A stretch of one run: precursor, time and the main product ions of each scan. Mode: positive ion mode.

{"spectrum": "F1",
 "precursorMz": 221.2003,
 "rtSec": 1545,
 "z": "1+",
 "moz": [136.0704, 150.0948, 160.9873, 161.9605, 165.1272, 175.1854, 179.1790, 193.2221, 203.1986, 204.2037],
 "h": [19.7, 9.0, 29.5, 23.8, 10.3, 19.4, 9.9, 11.3, 100.0, 8.8]}

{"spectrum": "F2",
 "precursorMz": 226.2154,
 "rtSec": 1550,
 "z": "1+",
 "moz": [86.0627, 100.0520, 141.0234, 150.1428, 166.0291, 167.0816, 168.1080, 184.1156, 208.0830, 209.1778],
 "h": [54.9, 50.1, 32.8, 16.6, 100.0, 90.4, 7.6, 7.6, 20.2, 12.2]}

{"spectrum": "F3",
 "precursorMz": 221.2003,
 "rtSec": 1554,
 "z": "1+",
 "moz": [121.0386, 160.9986, 161.8005, 163.1341, 166.0513, 179.1022, 193.1038, 193.9353, 203.1174, 204.0619],
 "h": [9.1, 38.6, 26.0, 13.1, 8.7, 16.9, 21.4, 8.6, 100.0, 13.9]}

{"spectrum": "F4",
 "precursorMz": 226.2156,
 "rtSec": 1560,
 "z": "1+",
 "moz": [100.0529, 123.0993, 141.0492, 150.0324, 165.1327, 166.0889, 167.1440, 184.1601, 208.1468, 209.1534],
 "h": [43.8, 10.8, 27.4, 16.0, 4.3, 100.0, 86.9, 7.7, 23.9, 11.9]}

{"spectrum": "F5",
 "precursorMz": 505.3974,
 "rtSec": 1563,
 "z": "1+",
 "moz": [253.1744, 283.1524, 417.1266, 420.1570, 445.2567, 447.1469, 469.4388, 487.3874, 488.4446, 497.0504],
 "h": [10.8, 10.0, 9.3, 11.0, 24.2, 25.9, 10.7, 73.1, 27.1, 100.0]}

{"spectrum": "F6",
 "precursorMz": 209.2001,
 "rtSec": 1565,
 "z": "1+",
 "moz": [123.9886, 125.0943, 139.0709, 148.9692, 152.0616, 153.1810, 167.0585, 182.1419, 191.0319, 192.2096],
 "h": [8.5, 8.3, 33.6, 78.9, 35.9, 15.3, 50.0, 78.6, 100.0, 18.8]}

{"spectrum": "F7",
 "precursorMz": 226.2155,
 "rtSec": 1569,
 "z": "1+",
 "moz": [86.0943, 100.0740, 123.0922, 141.1452, 150.0594, 166.0786, 167.1216, 184.1459, 208.2024, 209.1422],
 "h": [52.6, 54.1, 10.8, 26.8, 14.6, 100.0, 92.9, 6.8, 32.7, 11.1]}

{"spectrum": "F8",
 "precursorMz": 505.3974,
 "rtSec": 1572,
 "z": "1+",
 "moz": [253.0640, 417.1482, 421.2181, 445.0600, 447.2855, 470.1536, 487.3148, 488.3796, 496.8632, 497.5137],
 "h": [16.4, 14.4, 15.2, 32.6, 26.6, 12.3, 85.9, 39.9, 100.0, 31.6]}

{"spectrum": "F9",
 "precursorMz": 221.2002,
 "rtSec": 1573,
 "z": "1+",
 "moz": [147.1111, 161.0446, 161.9833, 163.1309, 164.0801, 175.1642, 179.2142, 193.0489, 203.1229, 204.0068],
 "h": [16.0, 46.9, 37.6, 26.0, 36.8, 43.0, 16.1, 38.7, 100.0, 28.0]}

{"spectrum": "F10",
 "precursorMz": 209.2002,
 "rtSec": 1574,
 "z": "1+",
 "moz": [139.0288, 148.9644, 152.1036, 153.0045, 166.1183, 167.0009, 181.1068, 182.1319, 191.0188, 192.2198],
 "h": [24.6, 63.3, 33.0, 17.1, 10.3, 54.2, 9.9, 62.2, 100.0, 8.1]}

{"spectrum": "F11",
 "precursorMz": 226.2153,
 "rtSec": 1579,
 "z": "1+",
 "moz": [86.0713, 100.0775, 123.1251, 141.0774, 150.1329, 166.0562, 167.1170, 168.1235, 208.1207, 209.2514],
 "h": [47.4, 46.7, 12.7, 27.4, 20.3, 100.0, 88.9, 8.1, 26.4, 8.6]}

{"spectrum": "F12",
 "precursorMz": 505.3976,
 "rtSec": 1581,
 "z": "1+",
 "moz": [116.9885, 121.0277, 142.1001, 303.9355, 315.1660, 366.0721, 426.7163],
 "h": [68.0, 100.0, 66.5, 83.8, 74.5, 76.1, 82.2]}

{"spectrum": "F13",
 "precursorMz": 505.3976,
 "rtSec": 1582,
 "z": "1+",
 "moz": [252.9498, 420.7390, 445.3658, 446.3603, 447.3226, 469.4098, 487.5077, 488.3772, 496.9102, 497.5988],
 "h": [19.3, 20.3, 22.1, 14.0, 34.0, 17.6, 97.4, 38.6, 100.0, 50.3]}

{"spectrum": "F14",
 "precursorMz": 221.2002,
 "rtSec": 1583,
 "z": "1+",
 "moz": [161.2038, 162.0569, 164.1516, 175.1469, 177.0159, 179.1724, 180.1463, 193.1445, 203.0541, 204.0970],
 "h": [22.2, 22.3, 16.9, 36.2, 18.5, 14.8, 10.8, 12.9, 100.0, 23.8]}

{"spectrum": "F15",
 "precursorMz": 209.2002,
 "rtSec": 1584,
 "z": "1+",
 "moz": [100.0694, 139.1201, 148.9845, 150.9693, 152.0915, 153.0964, 167.1037, 182.1764, 191.0334, 192.1992],
 "h": [20.8, 21.3, 57.3, 12.0, 29.6, 15.5, 25.1, 62.5, 100.0, 20.5]}

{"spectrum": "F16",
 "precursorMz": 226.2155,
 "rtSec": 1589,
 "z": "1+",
 "moz": [100.0910, 123.1642, 141.0997, 150.0581, 166.0900, 167.1493, 168.1564, 184.1809, 208.1678, 209.2390],
 "h": [39.9, 10.0, 23.3, 13.8, 100.0, 70.9, 5.7, 8.9, 26.6, 8.1]}

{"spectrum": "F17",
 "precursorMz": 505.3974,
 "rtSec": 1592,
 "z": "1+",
 "moz": [252.9958, 421.1367, 445.2282, 447.3178, 460.8890, 463.4597, 469.2664, 487.3002, 488.3265, 496.9935],
 "h": [9.6, 8.9, 17.4, 10.8, 9.7, 9.3, 6.6, 67.5, 24.5, 100.0]}

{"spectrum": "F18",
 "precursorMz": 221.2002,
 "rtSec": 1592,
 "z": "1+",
 "moz": [123.1427, 150.1670, 161.0803, 162.0497, 163.0522, 165.0758, 175.1526, 193.1122, 203.1794, 204.1952],
 "h": [14.0, 20.4, 60.7, 26.6, 31.3, 25.3, 30.5, 30.1, 100.0, 14.9]}

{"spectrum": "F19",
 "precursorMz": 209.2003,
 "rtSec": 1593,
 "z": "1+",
 "moz": [100.1354, 124.0863, 139.0540, 148.9910, 152.1147, 153.1132, 167.0580, 182.1684, 191.0330, 192.2003],
 "h": [20.4, 21.2, 30.5, 85.4, 27.2, 24.6, 48.3, 83.6, 100.0, 15.2]}

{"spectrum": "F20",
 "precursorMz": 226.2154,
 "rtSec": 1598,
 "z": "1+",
 "moz": [86.0722, 100.0808, 123.0266, 141.0688, 150.0573, 166.0384, 167.0779, 184.1311, 208.0911, 209.2019],
 "h": [49.6, 43.9, 10.7, 30.4, 16.5, 100.0, 83.9, 8.5, 22.9, 11.4]}

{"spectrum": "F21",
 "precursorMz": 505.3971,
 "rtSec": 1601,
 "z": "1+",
 "moz": [252.8130, 421.0962, 443.3576, 445.1830, 447.3188, 461.5178, 469.4936, 487.4305, 488.4424, 497.0803],
 "h": [21.6, 14.5, 10.3, 31.3, 15.9, 14.3, 13.2, 95.5, 33.1, 100.0]}

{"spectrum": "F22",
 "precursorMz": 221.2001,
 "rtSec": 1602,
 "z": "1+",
 "moz": [136.1234, 137.0868, 150.1081, 161.0342, 161.9374, 165.2124, 175.1966, 193.0543, 203.1745, 204.1858],
 "h": [12.7, 14.3, 21.7, 33.4, 43.3, 29.8, 23.1, 39.2, 100.0, 19.2]}

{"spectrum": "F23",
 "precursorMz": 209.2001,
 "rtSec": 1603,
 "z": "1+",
 "moz": [124.0723, 139.0735, 149.0107, 152.1190, 153.1893, 163.0906, 166.1702, 167.0753, 191.0661, 192.2414],
 "h": [19.3, 27.8, 67.0, 39.2, 20.0, 8.6, 15.9, 41.9, 100.0, 18.4]}

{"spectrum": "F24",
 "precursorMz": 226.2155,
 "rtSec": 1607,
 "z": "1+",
 "moz": [86.0784, 100.0977, 123.1375, 141.0668, 150.0739, 166.0657, 167.1136, 184.1346, 208.1028, 209.2130],
 "h": [45.8, 44.8, 9.9, 32.3, 11.3, 100.0, 88.8, 7.8, 22.0, 9.7]}

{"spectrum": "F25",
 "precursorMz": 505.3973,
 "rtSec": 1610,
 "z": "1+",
 "moz": [253.0954, 393.0702, 420.2159, 443.4576, 445.1542, 447.2473, 470.4141, 487.3143, 488.3660, 496.9998],
 "h": [19.0, 15.6, 12.3, 8.4, 29.0, 28.1, 10.5, 85.4, 34.9, 100.0]}

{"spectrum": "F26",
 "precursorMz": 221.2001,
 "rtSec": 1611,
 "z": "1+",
 "moz": [125.1399, 136.0452, 159.1885, 161.0135, 161.9551, 164.1223, 175.1994, 193.1180, 203.0654, 204.1571],
 "h": [16.0, 22.5, 17.3, 41.9, 37.5, 16.5, 35.8, 21.6, 100.0, 33.1]}

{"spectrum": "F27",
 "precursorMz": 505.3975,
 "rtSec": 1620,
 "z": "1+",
 "moz": [253.0574, 419.8111, 445.3023, 446.2972, 447.2093, 461.3510, 462.4040, 487.3486, 488.3232, 497.0180],
 "h": [24.1, 9.6, 27.4, 9.0, 28.1, 11.9, 8.5, 95.2, 23.2, 100.0]}

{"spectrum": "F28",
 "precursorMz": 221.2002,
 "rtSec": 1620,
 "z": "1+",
 "moz": [109.1397, 161.0047, 161.9572, 162.9126, 165.0618, 175.2274, 179.2052, 193.1465, 203.1265, 204.1569],
 "h": [17.5, 72.2, 28.8, 18.4, 18.5, 43.3, 34.8, 14.4, 100.0, 23.4]}

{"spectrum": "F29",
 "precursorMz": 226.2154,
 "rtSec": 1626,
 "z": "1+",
 "moz": [86.0928, 100.0499, 123.0345, 140.9501, 150.0697, 165.1407, 166.0121, 167.0553, 208.1015, 209.1176],
 "h": [50.3, 42.5, 9.5, 30.9, 19.1, 7.4, 100.0, 84.0, 23.7, 15.4]}

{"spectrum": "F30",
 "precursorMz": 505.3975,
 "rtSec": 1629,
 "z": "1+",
 "moz": [253.0392, 268.9712, 420.1458, 421.1678, 445.2161, 446.1508, 447.1052, 487.4203, 488.3593, 496.9338],
 "h": [14.0, 5.7, 6.5, 4.7, 31.8, 5.0, 15.1, 56.2, 18.9, 100.0]}

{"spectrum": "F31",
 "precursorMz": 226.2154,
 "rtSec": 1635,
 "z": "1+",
 "moz": [86.0828, 100.1028, 123.0852, 141.0482, 150.0861, 166.0823, 167.1276, 168.1221, 208.2339, 209.2592],
 "h": [47.1, 34.5, 7.4, 27.1, 12.0, 100.0, 70.8, 7.9, 23.0, 9.7]}

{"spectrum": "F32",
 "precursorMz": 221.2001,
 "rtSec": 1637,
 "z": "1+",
 "moz": [136.1047, 161.0136, 162.1090, 162.9381, 164.1123, 175.2164, 179.0771, 193.1893, 203.1069, 204.1339],
 "h": [42.2, 91.2, 38.1, 45.3, 30.7, 73.3, 34.7, 37.6, 100.0, 37.2]}

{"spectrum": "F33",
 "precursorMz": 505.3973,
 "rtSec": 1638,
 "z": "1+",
 "moz": [252.9590, 419.8107, 420.8355, 445.3457, 447.2319, 477.2872, 487.3840, 488.4371, 496.7426, 497.4269],
 "h": [31.3, 18.7, 17.4, 22.7, 40.0, 16.0, 100.0, 52.1, 75.3, 35.5]}

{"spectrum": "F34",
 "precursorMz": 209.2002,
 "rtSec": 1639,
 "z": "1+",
 "moz": [124.0960, 139.0844, 149.0390, 151.0562, 152.1860, 153.1809, 167.1359, 181.2077, 191.0517, 192.1625],
 "h": [13.6, 28.5, 97.5, 10.8, 33.0, 17.0, 53.6, 6.7, 100.0, 28.8]}

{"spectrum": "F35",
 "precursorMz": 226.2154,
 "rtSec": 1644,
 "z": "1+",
 "moz": [86.0582, 100.0585, 123.0571, 141.0011, 150.0364, 166.0805, 167.1188, 184.1750, 208.1463, 209.1089],
 "h": [41.6, 38.0, 7.3, 25.9, 15.8, 100.0, 82.6, 7.2, 20.1, 11.5]}

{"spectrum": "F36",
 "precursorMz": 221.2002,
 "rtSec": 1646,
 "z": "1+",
 "moz": [106.9660, 122.0357, 136.0687, 150.0994, 151.0975, 161.1371, 162.1898, 163.2045, 175.0897, 203.1823],
 "h": [15.3, 19.1, 41.6, 30.6, 25.3, 65.4, 33.1, 26.6, 54.3, 100.0]}

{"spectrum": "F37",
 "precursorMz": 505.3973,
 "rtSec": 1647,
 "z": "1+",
 "moz": [252.9504, 420.8594, 428.2495, 445.2779, 447.2296, 463.2641, 470.4522, 487.3887, 488.4203, 497.0448],
 "h": [22.8, 8.6, 9.3, 34.5, 17.4, 12.7, 7.8, 98.2, 39.2, 100.0]}

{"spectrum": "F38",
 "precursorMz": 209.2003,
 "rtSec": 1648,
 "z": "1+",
 "moz": [124.0597, 138.9669, 148.9480, 152.0129, 153.1033, 166.8696, 181.0045, 182.1677, 191.0146, 192.0397],
 "h": [18.6, 38.2, 98.9, 41.6, 15.1, 65.8, 13.2, 77.5, 100.0, 28.7]}

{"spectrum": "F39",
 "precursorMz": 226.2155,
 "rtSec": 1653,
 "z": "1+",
 "moz": [86.0917, 100.1229, 141.0260, 150.0769, 166.0701, 167.1217, 168.1191, 183.9069, 208.2318, 209.2096],
 "h": [54.1, 51.3, 31.7, 19.8, 100.0, 86.8, 8.7, 8.3, 18.9, 11.5]}

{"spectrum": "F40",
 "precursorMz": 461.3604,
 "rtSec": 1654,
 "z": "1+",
 "moz": [85.0746, 99.0447, 141.0718, 148.9899, 155.0977, 289.0868, 303.1339, 307.2361, 321.2438, 443.3409],
 "h": [40.8, 52.0, 98.6, 12.7, 69.7, 100.0, 93.1, 56.3, 37.7, 14.0]}

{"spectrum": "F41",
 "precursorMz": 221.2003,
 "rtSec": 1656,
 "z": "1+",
 "moz": [133.1615, 150.0398, 162.0259, 163.1276, 164.0699, 165.1569, 175.1286, 179.1552, 193.1798, 203.1298],
 "h": [24.6, 22.5, 17.2, 18.5, 20.2, 30.0, 26.3, 20.8, 45.6, 100.0]}

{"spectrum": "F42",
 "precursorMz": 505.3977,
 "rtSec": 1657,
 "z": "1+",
 "moz": [253.0743, 387.3443, 417.4926, 445.2946, 447.1953, 469.2712, 487.3395, 488.4224, 496.9131, 497.5543],
 "h": [20.9, 11.5, 10.8, 34.7, 26.1, 11.9, 89.0, 41.1, 100.0, 45.9]}

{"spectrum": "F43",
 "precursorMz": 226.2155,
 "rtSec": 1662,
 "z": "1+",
 "moz": [86.0562, 123.0370, 141.0555, 150.0735, 166.0490, 167.0758, 168.0481, 169.1490, 208.0732, 209.0835],
 "h": [61.2, 7.6, 41.5, 17.7, 100.0, 97.7, 6.7, 5.1, 25.9, 8.5]}

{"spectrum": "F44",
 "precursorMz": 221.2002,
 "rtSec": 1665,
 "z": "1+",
 "moz": [150.0937, 161.1005, 162.0089, 163.1143, 165.0381, 175.2114, 179.2249, 193.2044, 203.1114, 204.1319],
 "h": [18.7, 15.8, 15.3, 18.1, 17.9, 17.0, 27.9, 17.3, 100.0, 14.0]}

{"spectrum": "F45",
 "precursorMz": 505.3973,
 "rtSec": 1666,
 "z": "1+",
 "moz": [253.0591, 445.2247, 446.2714, 447.3425, 469.4320, 470.3432, 487.5201, 488.4424, 496.3020, 497.1161],
 "h": [10.7, 20.5, 9.7, 15.1, 19.9, 10.5, 91.1, 30.4, 11.3, 100.0]}

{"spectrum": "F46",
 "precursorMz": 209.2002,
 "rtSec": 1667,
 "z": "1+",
 "moz": [100.0913, 139.0932, 149.0011, 152.0611, 153.0820, 167.0533, 181.1579, 182.1585, 191.0381, 192.1688],
 "h": [15.7, 15.9, 77.3, 31.2, 8.4, 54.0, 11.2, 58.5, 100.0, 20.7]}

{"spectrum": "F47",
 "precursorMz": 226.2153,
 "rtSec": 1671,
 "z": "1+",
 "moz": [86.0911, 100.0476, 123.1197, 141.0950, 150.1064, 166.0638, 167.1121, 184.1910, 208.2038, 209.2106],
 "h": [59.2, 51.8, 10.6, 36.7, 16.7, 100.0, 96.3, 9.6, 22.5, 9.7]}

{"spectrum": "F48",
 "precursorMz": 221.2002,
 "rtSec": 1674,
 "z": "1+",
 "moz": [133.1080, 136.1072, 161.1355, 163.1524, 164.1009, 175.1601, 177.2106, 193.0050, 203.0776, 204.1761],
 "h": [13.9, 36.4, 33.0, 16.9, 15.3, 32.2, 18.1, 26.5, 100.0, 46.2]}

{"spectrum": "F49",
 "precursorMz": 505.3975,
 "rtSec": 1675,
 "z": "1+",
 "moz": [283.1902, 391.4095, 400.2340, 417.3618, 445.3190, 447.2220, 486.9265, 488.3840, 496.8433, 497.4674],
 "h": [14.0, 15.4, 14.7, 21.4, 76.6, 49.5, 20.8, 38.3, 100.0, 61.6]}

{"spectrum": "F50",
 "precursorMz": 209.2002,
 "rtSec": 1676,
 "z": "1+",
 "moz": [124.0534, 139.1557, 149.0155, 152.1550, 153.0663, 167.0167, 181.1625, 182.2068, 191.0551, 192.1850],
 "h": [23.5, 32.0, 70.0, 44.7, 24.6, 62.8, 10.9, 66.3, 100.0, 17.9]}

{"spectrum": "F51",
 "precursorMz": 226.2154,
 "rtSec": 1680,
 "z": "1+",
 "moz": [86.0661, 100.0992, 123.0849, 141.0763, 150.1048, 166.0706, 167.1290, 169.1620, 208.1410, 209.1790],
 "h": [44.6, 37.6, 8.6, 23.5, 20.5, 100.0, 80.8, 8.1, 24.5, 13.5]}

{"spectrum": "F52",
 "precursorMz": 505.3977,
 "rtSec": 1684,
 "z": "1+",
 "moz": [253.0246, 420.2832, 445.2063, 446.2133, 447.2462, 463.2930, 487.3567, 488.3542, 496.7944, 497.4513],
 "h": [12.4, 19.9, 31.9, 15.9, 42.5, 13.1, 100.0, 58.4, 89.3, 45.0]}

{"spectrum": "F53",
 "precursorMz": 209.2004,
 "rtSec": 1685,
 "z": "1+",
 "moz": [100.0972, 124.1546, 139.1599, 148.9787, 152.0750, 153.1135, 167.1418, 181.2127, 182.2051, 191.0518],
 "h": [24.6, 16.9, 18.3, 64.8, 37.3, 24.6, 37.5, 8.4, 77.6, 100.0]}

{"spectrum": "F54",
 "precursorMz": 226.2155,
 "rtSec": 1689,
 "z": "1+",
 "moz": [86.0971, 100.0730, 141.0888, 150.0717, 166.0883, 167.1314, 168.0530, 184.1778, 208.0986, 209.1461],
 "h": [45.4, 54.9, 34.3, 25.0, 100.0, 86.9, 9.5, 12.3, 25.9, 14.3]}

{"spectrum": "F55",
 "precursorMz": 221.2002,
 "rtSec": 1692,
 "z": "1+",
 "moz": [136.1757, 141.1684, 150.1161, 162.0554, 163.0205, 164.1263, 175.2229, 179.1654, 203.0770, 204.0654],
 "h": [19.8, 19.4, 16.0, 21.3, 41.6, 43.8, 17.0, 49.1, 100.0, 66.1]}

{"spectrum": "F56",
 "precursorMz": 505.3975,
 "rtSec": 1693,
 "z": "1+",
 "moz": [420.2109, 421.1995, 444.8432, 447.2615, 461.3271, 463.1602, 486.7890, 487.4218, 488.3017, 497.0519],
 "h": [5.1, 5.8, 15.4, 12.9, 7.7, 9.1, 9.2, 39.6, 23.3, 100.0]}

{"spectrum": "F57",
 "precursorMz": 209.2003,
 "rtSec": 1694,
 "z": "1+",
 "moz": [124.1595, 139.0430, 148.9448, 151.1960, 152.0885, 153.1827, 167.0488, 182.1617, 191.0192, 192.2375],
 "h": [7.8, 25.1, 89.8, 13.4, 36.9, 20.8, 51.4, 56.1, 100.0, 21.7]}

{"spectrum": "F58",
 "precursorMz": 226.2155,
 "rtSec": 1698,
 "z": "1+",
 "moz": [86.1046, 100.0999, 123.0683, 141.1134, 150.0966, 166.0428, 167.1464, 184.1967, 208.1498, 209.2012],
 "h": [46.9, 43.3, 12.5, 28.4, 14.7, 100.0, 86.1, 6.6, 22.5, 7.9]}

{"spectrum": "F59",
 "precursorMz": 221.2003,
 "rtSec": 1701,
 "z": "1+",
 "moz": [133.1389, 136.0591, 147.1261, 161.1467, 164.1239, 165.1054, 175.0626, 193.1570, 203.1630, 204.1889],
 "h": [18.7, 24.1, 19.2, 42.3, 15.5, 22.4, 33.1, 31.4, 100.0, 18.7]}

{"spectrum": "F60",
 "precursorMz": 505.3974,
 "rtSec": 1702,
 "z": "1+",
 "moz": [420.0583, 429.2272, 445.4130, 447.2690, 448.2234, 463.4537, 469.7049, 487.3799, 488.4525, 497.0678],
 "h": [6.9, 6.9, 17.8, 25.8, 7.2, 9.9, 9.8, 82.6, 26.5, 100.0]}

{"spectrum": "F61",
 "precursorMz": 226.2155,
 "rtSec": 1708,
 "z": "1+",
 "moz": [100.0827, 123.0396, 141.1417, 150.0755, 166.0800, 167.1266, 168.1225, 184.2377, 208.2487, 209.2335],
 "h": [47.2, 9.5, 25.1, 20.5, 100.0, 84.5, 7.2, 10.7, 20.7, 11.1]}

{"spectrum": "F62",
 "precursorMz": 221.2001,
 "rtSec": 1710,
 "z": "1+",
 "moz": [136.0713, 160.9998, 163.1567, 164.1204, 165.0387, 175.1373, 177.1105, 193.0002, 203.0362, 204.1984],
 "h": [10.3, 35.4, 14.7, 10.9, 21.2, 21.4, 17.7, 17.1, 100.0, 16.6]}

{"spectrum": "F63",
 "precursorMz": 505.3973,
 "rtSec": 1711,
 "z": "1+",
 "moz": [252.9719, 417.3815, 420.0264, 443.3335, 445.0945, 447.1074, 487.2750, 488.2383, 496.7709, 497.4429],
 "h": [9.1, 11.5, 15.1, 13.8, 22.6, 47.2, 100.0, 36.4, 82.9, 34.8]}

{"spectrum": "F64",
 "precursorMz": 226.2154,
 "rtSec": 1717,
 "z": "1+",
 "moz": [86.0497, 100.0505, 123.0456, 141.0207, 150.0570, 166.0382, 167.0866, 168.1516, 208.1163, 209.1938],
 "h": [47.9, 40.3, 11.8, 27.8, 14.8, 100.0, 96.6, 7.0, 23.5, 12.8]}

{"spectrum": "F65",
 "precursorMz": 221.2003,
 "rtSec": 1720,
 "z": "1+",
 "moz": [136.0130, 160.9902, 163.0310, 164.2140, 165.0421, 175.1196, 177.0705, 179.1913, 203.1102, 204.1404],
 "h": [27.8, 29.2, 47.8, 37.0, 32.4, 18.9, 23.0, 21.6, 100.0, 28.6]}

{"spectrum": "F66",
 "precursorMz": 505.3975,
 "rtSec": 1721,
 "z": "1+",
 "moz": [420.1196, 420.9839, 429.3412, 445.2691, 446.4754, 447.3156, 487.4726, 488.4149, 496.8957, 497.5071],
 "h": [18.3, 13.6, 14.6, 39.8, 15.2, 39.7, 91.4, 35.7, 100.0, 41.6]}

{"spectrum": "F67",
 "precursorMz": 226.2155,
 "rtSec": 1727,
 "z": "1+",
 "moz": [86.1048, 100.0757, 123.0147, 141.0268, 150.0566, 165.9927, 167.0940, 184.0665, 208.1485, 209.0823],
 "h": [46.4, 42.8, 11.7, 22.6, 19.2, 95.9, 100.0, 7.8, 29.3, 12.0]}

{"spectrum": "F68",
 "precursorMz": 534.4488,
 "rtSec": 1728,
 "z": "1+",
 "moz": [385.2139, 449.1957, 453.1403, 474.3377, 475.2441, 476.2756, 477.1174, 516.4531, 517.3531, 525.5489],
 "h": [23.8, 27.1, 22.2, 37.5, 29.7, 24.8, 20.7, 100.0, 81.6, 29.7]}

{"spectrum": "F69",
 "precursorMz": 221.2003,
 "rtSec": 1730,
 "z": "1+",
 "moz": [122.9759, 136.1394, 162.1235, 163.0385, 165.0793, 175.1779, 177.1041, 179.1194, 193.1737, 203.0712],
 "h": [8.1, 8.1, 17.4, 12.0, 24.7, 28.7, 10.3, 39.2, 9.4, 100.0]}

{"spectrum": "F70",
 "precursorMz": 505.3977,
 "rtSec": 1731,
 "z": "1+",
 "moz": [421.0458, 429.3220, 431.2943, 443.4189, 445.3706, 446.9098, 487.3325, 488.2766, 496.8201, 497.4579],
 "h": [22.1, 16.4, 16.2, 19.4, 64.8, 57.3, 100.0, 38.1, 73.5, 30.7]}

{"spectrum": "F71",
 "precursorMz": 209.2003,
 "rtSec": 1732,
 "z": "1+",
 "moz": [100.0657, 123.9105, 139.1194, 149.0506, 152.2010, 163.1077, 166.1985, 167.1057, 191.0766, 192.1925],
 "h": [22.4, 16.9, 28.4, 83.2, 27.8, 15.5, 11.8, 33.5, 100.0, 27.4]}

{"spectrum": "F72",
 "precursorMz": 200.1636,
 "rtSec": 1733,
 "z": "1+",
 "moz": [116.1488, 139.0846, 140.0503, 158.0907, 158.9053],
 "h": [2.4, 12.7, 17.9, 100.0, 3.4]}

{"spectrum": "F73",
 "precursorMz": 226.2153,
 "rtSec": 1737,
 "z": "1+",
 "moz": [86.1026, 100.0505, 123.0493, 141.0801, 150.0916, 166.0633, 167.1125, 168.1934, 208.1210, 209.2065],
 "h": [38.6, 38.5, 8.4, 22.7, 19.8, 87.3, 100.0, 8.6, 21.9, 13.7]}

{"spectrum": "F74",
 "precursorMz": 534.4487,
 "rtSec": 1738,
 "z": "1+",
 "moz": [185.9885, 385.2033, 449.0948, 453.1315, 474.1780, 475.4451, 476.3787, 516.2894, 517.3323, 525.4373],
 "h": [22.8, 17.7, 25.4, 25.0, 30.4, 32.1, 29.9, 100.0, 55.4, 18.1]}

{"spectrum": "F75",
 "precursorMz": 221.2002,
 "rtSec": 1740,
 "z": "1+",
 "moz": [161.0318, 162.0220, 163.0149, 164.0268, 164.9084, 175.1099, 179.1265, 193.1581, 203.1351, 204.1835],
 "h": [18.6, 21.1, 14.7, 16.6, 13.7, 25.8, 12.9, 13.5, 100.0, 16.7]}

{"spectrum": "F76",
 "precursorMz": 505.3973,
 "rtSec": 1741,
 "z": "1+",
 "moz": [420.1568, 421.1814, 445.0454, 447.1832, 469.4652, 486.7406, 487.3890, 488.4022, 496.7850, 497.4728],
 "h": [14.3, 28.1, 32.3, 61.1, 14.7, 19.5, 79.2, 47.2, 100.0, 36.7]}

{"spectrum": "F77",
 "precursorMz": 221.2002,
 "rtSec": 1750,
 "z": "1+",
 "moz": [136.1195, 149.9891, 160.9712, 161.9357, 164.2052, 165.0754, 175.1419, 179.1479, 203.1230, 204.2607],
 "h": [20.6, 13.1, 27.5, 35.2, 21.9, 21.4, 33.8, 19.5, 100.0, 21.8]}

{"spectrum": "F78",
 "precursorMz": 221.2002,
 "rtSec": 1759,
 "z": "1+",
 "moz": [135.9122, 137.1212, 150.0635, 161.0827, 165.0169, 175.0736, 179.0457, 179.9852, 193.1216, 203.0667],
 "h": [25.7, 21.2, 23.4, 38.3, 42.7, 38.9, 32.4, 21.5, 22.6, 100.0]}

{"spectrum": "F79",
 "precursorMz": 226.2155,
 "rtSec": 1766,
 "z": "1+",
 "moz": [72.0926, 86.0765, 123.0838, 141.0736, 155.1189, 166.0720, 167.1525, 169.1317, 184.1594, 209.1922],
 "h": [5.7, 40.1, 9.1, 20.1, 4.6, 100.0, 82.2, 6.5, 6.7, 11.8]}

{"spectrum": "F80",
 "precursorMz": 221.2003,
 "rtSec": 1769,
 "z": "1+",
 "moz": [151.1152, 161.0750, 161.9311, 165.1481, 175.1547, 179.1720, 180.1452, 193.0495, 203.0649, 204.2193],
 "h": [26.5, 72.8, 47.2, 33.1, 29.4, 62.8, 26.6, 39.8, 100.0, 52.9]}

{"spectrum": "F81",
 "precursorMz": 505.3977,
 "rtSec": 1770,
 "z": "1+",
 "moz": [329.2646, 420.0783, 445.3279, 447.0070, 459.3586, 487.3436, 488.2231, 496.8107, 497.4211, 505.3930],
 "h": [18.2, 13.8, 32.5, 39.1, 13.4, 100.0, 33.4, 87.5, 38.3, 82.0]}

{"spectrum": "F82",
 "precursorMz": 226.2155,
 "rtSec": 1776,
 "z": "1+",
 "moz": [86.0578, 100.0732, 123.0936, 141.0568, 150.1632, 166.0675, 167.1211, 169.1539, 208.1484, 209.2194],
 "h": [45.5, 34.4, 7.9, 21.7, 16.4, 100.0, 81.0, 6.6, 18.4, 9.4]}

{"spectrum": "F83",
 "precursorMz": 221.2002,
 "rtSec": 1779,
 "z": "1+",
 "moz": [136.0744, 151.1587, 161.0269, 162.0167, 164.1751, 175.1377, 179.1512, 180.0919, 203.0998, 204.0273],
 "h": [16.8, 17.4, 47.8, 19.2, 16.9, 29.3, 18.6, 23.1, 100.0, 32.5]}

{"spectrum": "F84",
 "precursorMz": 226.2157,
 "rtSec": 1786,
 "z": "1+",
 "moz": [86.0950, 100.0931, 141.0631, 150.0853, 165.1737, 166.0707, 167.1219, 168.2046, 184.1287, 208.2335],
 "h": [37.4, 36.3, 21.7, 16.2, 8.6, 100.0, 68.4, 5.6, 7.4, 16.7]}

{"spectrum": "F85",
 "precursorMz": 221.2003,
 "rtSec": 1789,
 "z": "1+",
 "moz": [133.0830, 136.1144, 161.0013, 162.0244, 163.0793, 164.0809, 175.1554, 179.0940, 203.0935, 203.9916],
 "h": [10.7, 10.5, 48.8, 26.2, 16.6, 19.4, 47.0, 16.7, 100.0, 23.3]}

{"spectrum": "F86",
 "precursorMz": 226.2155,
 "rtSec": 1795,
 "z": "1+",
 "moz": [86.0847, 100.0761, 141.0601, 150.0546, 166.0703, 167.1125, 168.1858, 169.1207, 208.1065, 209.1506],
 "h": [43.5, 36.0, 26.1, 13.5, 100.0, 65.7, 7.0, 5.6, 19.0, 8.2]}

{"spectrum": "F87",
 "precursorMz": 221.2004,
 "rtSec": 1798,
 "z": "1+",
 "moz": [132.9870, 150.0459, 161.0835, 161.9334, 175.1499, 179.0601, 180.0323, 193.1445, 203.1748, 204.0839],
 "h": [17.6, 29.7, 62.3, 31.9, 37.3, 16.6, 23.7, 31.1, 100.0, 19.2]}

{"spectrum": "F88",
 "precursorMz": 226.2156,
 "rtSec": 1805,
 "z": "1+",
 "moz": [86.0537, 100.0486, 122.9832, 141.0325, 150.1164, 164.9976, 165.9962, 167.0462, 208.0448, 209.1252],
 "h": [43.6, 41.3, 8.3, 22.4, 12.6, 5.0, 100.0, 79.2, 15.7, 6.8]}

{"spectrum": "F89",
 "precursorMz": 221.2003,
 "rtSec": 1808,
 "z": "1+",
 "moz": [136.1641, 161.0860, 162.0335, 164.1639, 165.0612, 175.1674, 180.0545, 193.1460, 203.0795, 204.1808],
 "h": [20.9, 35.8, 55.4, 17.7, 27.8, 24.9, 23.4, 20.0, 100.0, 28.9]}

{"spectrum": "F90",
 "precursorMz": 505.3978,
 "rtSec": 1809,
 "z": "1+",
 "moz": [329.2487, 419.9780, 445.1377, 445.9863, 447.1530, 461.4968, 487.3566, 488.3488, 496.9445, 505.3912],
 "h": [9.0, 9.8, 14.4, 9.4, 11.7, 10.3, 47.6, 20.3, 100.0, 54.4]}

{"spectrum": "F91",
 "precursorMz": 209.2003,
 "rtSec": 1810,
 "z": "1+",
 "moz": [100.1259, 139.0301, 149.0588, 152.1439, 153.1532, 166.2008, 166.9770, 182.1171, 191.0235, 192.2264],
 "h": [17.0, 23.3, 79.3, 38.3, 23.8, 15.6, 46.9, 82.5, 100.0, 19.0]}

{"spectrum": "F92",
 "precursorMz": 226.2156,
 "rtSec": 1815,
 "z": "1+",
 "moz": [86.0826, 100.0996, 123.0814, 141.0433, 150.0319, 166.0490, 167.1087, 184.1711, 208.0420, 209.1368],
 "h": [36.6, 29.9, 5.4, 21.3, 12.8, 100.0, 74.7, 6.2, 18.6, 5.9]}

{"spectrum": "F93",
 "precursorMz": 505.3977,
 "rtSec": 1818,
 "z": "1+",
 "moz": [253.1321, 329.2748, 421.0403, 445.1424, 446.1078, 447.2437, 460.9669, 487.4510, 488.3049, 496.9815],
 "h": [11.0, 15.2, 11.7, 33.3, 15.6, 22.7, 11.9, 53.0, 28.7, 100.0]}

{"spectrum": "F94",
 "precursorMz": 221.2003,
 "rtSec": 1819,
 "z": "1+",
 "moz": [136.0865, 160.9624, 162.0291, 165.0778, 175.1056, 178.0808, 180.0207, 203.0548, 204.1500, 205.0774],
 "h": [14.6, 22.1, 15.7, 27.8, 24.3, 13.3, 12.5, 100.0, 12.0, 12.1]}

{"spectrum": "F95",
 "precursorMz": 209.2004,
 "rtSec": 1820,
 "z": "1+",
 "moz": [100.0672, 124.0225, 139.0637, 148.9487, 152.1500, 153.1703, 167.0403, 182.2043, 191.0527, 192.2343],
 "h": [15.4, 10.4, 16.3, 59.3, 24.7, 14.0, 25.8, 63.9, 100.0, 17.3]}

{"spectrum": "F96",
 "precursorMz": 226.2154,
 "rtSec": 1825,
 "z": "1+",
 "moz": [86.1040, 100.0971, 123.1070, 141.0694, 150.1029, 166.1014, 167.1068, 184.1505, 208.1680, 209.2508],
 "h": [37.9, 36.4, 7.5, 18.4, 15.0, 100.0, 66.3, 4.7, 19.7, 9.6]}

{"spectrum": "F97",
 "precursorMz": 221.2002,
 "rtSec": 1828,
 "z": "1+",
 "moz": [150.8686, 161.1439, 161.9841, 163.0926, 164.0679, 175.0472, 179.0592, 180.0012, 193.1574, 203.1226],
 "h": [14.3, 34.5, 21.1, 22.3, 11.7, 25.7, 12.0, 21.5, 13.1, 100.0]}

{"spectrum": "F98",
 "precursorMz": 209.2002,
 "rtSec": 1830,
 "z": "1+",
 "moz": [124.1408, 139.0772, 148.9910, 151.0737, 152.1604, 153.1687, 167.1086, 182.1565, 191.0061, 192.2081],
 "h": [11.1, 28.9, 82.4, 9.3, 60.9, 24.0, 51.6, 66.9, 100.0, 17.7]}

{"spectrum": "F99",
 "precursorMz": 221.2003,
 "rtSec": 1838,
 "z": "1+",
 "moz": [136.0816, 161.1897, 161.9588, 165.1466, 175.1579, 177.0821, 179.1652, 193.1477, 203.0747, 204.1350],
 "h": [18.8, 37.7, 18.4, 34.2, 15.8, 12.6, 20.9, 12.1, 100.0, 23.6]}

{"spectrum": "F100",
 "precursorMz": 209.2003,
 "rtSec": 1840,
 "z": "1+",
 "moz": [124.0878, 139.1026, 149.0277, 151.1216, 152.0771, 153.1414, 167.1248, 182.1526, 191.0240, 192.1120],
 "h": [14.8, 18.9, 72.2, 6.6, 36.5, 12.5, 34.4, 59.6, 100.0, 29.4]}

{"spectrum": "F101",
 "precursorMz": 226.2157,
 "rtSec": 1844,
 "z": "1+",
 "moz": [86.0616, 100.0741, 123.0868, 141.0390, 150.0565, 165.1510, 166.0692, 167.1004, 168.0498, 208.1548],
 "h": [32.0, 33.4, 7.1, 19.3, 13.8, 7.9, 100.0, 65.0, 5.2, 18.8]}

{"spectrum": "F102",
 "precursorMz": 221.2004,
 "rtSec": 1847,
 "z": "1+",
 "moz": [150.1327, 160.9235, 161.9860, 163.0991, 165.0688, 175.1084, 179.2020, 193.0970, 203.1180, 204.1339],
 "h": [37.9, 74.5, 34.6, 31.3, 34.2, 32.2, 25.2, 25.4, 100.0, 27.3]}

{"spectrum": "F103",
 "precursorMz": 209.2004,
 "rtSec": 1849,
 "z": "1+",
 "moz": [100.0638, 124.0817, 138.9554, 148.9423, 152.0880, 153.0573, 167.0326, 182.1198, 191.0396, 192.1032],
 "h": [19.1, 11.4, 23.9, 69.5, 35.3, 19.2, 44.6, 78.1, 100.0, 24.6]}

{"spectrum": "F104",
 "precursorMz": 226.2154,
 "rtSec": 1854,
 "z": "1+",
 "moz": [86.0596, 100.0237, 123.0718, 141.0617, 150.0744, 165.0952, 166.0368, 167.0973, 208.1306, 209.0801],
 "h": [37.2, 34.1, 8.5, 16.7, 15.2, 6.2, 100.0, 61.7, 21.1, 7.7]}

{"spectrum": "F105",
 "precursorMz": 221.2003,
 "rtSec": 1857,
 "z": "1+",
 "moz": [151.0022, 161.0092, 161.9790, 162.9624, 175.0323, 179.1240, 179.9449, 193.1493, 203.0779, 204.1772],
 "h": [21.9, 54.0, 29.5, 30.5, 21.8, 28.7, 17.5, 19.1, 100.0, 27.3]}

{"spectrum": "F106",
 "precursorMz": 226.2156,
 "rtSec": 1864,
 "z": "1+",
 "moz": [86.0675, 100.0533, 141.0390, 150.0630, 165.0286, 166.0254, 167.0534, 184.0536, 208.0985, 209.1173],
 "h": [35.1, 34.3, 21.0, 11.0, 7.5, 100.0, 64.9, 8.3, 17.3, 9.0]}

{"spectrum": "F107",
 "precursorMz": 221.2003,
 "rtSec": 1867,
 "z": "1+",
 "moz": [109.0424, 136.0599, 160.9178, 162.0135, 163.0629, 164.1869, 175.1147, 179.0684, 203.0617, 204.1699],
 "h": [22.4, 17.3, 30.1, 37.1, 20.1, 23.3, 27.7, 20.4, 100.0, 17.1]}

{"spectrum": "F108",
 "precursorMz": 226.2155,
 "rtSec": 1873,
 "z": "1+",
 "moz": [86.0773, 123.0610, 140.9530, 150.0361, 155.1554, 166.0217, 167.0631, 184.0497, 208.0790, 209.1905],
 "h": [32.3, 8.6, 19.2, 14.8, 4.5, 100.0, 65.1, 4.7, 16.6, 8.5]}

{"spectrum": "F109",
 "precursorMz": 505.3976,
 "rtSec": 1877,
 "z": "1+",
 "moz": [329.2791, 421.0201, 431.2159, 445.2409, 447.2096, 487.3516, 488.3145, 496.8229, 497.4824, 505.3904],
 "h": [19.2, 22.5, 18.2, 40.5, 33.9, 95.5, 41.6, 100.0, 54.3, 92.1]}

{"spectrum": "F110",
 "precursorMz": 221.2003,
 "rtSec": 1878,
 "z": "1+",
 "moz": [136.0846, 161.0210, 161.9826, 162.9974, 175.1684, 176.8635, 179.1541, 193.1088, 203.0791, 204.1606],
 "h": [18.0, 61.2, 34.4, 45.8, 46.6, 23.2, 33.4, 22.4, 100.0, 18.8]}

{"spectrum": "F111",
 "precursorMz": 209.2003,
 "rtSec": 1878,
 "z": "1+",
 "moz": [100.1078, 124.0813, 139.0729, 148.9692, 152.0887, 153.0660, 167.0680, 182.1435, 191.0656, 192.2100],
 "h": [24.3, 22.4, 32.6, 96.0, 36.5, 13.7, 47.3, 81.9, 100.0, 24.7]}

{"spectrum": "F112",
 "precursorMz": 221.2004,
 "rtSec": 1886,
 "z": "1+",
 "moz": [133.0231, 136.1213, 160.9363, 162.0459, 163.0690, 165.1373, 175.1009, 179.1725, 180.0473, 203.2504],
 "h": [12.2, 13.3, 54.7, 25.3, 11.7, 19.3, 28.6, 26.7, 10.6, 100.0]}

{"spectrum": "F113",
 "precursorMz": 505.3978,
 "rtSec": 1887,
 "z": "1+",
 "moz": [329.2315, 420.1679, 421.0552, 445.1517, 447.3370, 463.1739, 487.2955, 488.2546, 496.8249, 497.4561],
 "h": [19.8, 16.0, 18.2, 33.4, 13.1, 12.9, 52.6, 44.0, 100.0, 39.6]}

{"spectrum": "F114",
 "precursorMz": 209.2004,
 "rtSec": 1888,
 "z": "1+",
 "moz": [124.0923, 139.0915, 149.0501, 151.2000, 153.1943, 163.1944, 166.1730, 167.0972, 182.2015, 191.1128],
 "h": [16.3, 16.8, 61.2, 8.6, 11.2, 6.3, 19.3, 53.5, 100.0, 90.5]}

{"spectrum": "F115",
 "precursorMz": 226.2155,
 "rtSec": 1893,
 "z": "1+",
 "moz": [100.0626, 123.0503, 141.0171, 150.1411, 166.0269, 167.0651, 168.1261, 184.1780, 208.1542, 209.1684],
 "h": [33.9, 4.1, 21.3, 13.6, 100.0, 56.5, 4.7, 4.3, 15.3, 9.6]}

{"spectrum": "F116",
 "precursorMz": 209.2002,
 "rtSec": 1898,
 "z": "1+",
 "moz": [124.1342, 139.1538, 148.9900, 152.1147, 153.1403, 166.0879, 167.1100, 182.1928, 191.0595, 192.1844],
 "h": [19.9, 34.0, 86.5, 49.9, 18.1, 17.4, 44.4, 87.8, 100.0, 21.4]}

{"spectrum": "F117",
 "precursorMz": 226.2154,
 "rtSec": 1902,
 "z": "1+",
 "moz": [86.0776, 100.0495, 122.1635, 123.0570, 141.1152, 150.0528, 166.0587, 167.0682, 208.1193, 209.2056],
 "h": [30.2, 37.2, 5.4, 7.2, 17.0, 11.8, 100.0, 52.5, 11.4, 9.0]}

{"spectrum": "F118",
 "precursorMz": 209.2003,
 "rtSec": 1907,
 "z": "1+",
 "moz": [100.1279, 124.0186, 139.1086, 148.9539, 152.1252, 153.1852, 166.9708, 182.1641, 191.0532, 192.1263],
 "h": [18.4, 13.5, 25.3, 56.6, 18.5, 10.6, 34.2, 72.2, 100.0, 16.1]}

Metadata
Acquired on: LTQ Velos ETD
Run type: blank
Method: LC-MS/MS lipidomics positive mode
Data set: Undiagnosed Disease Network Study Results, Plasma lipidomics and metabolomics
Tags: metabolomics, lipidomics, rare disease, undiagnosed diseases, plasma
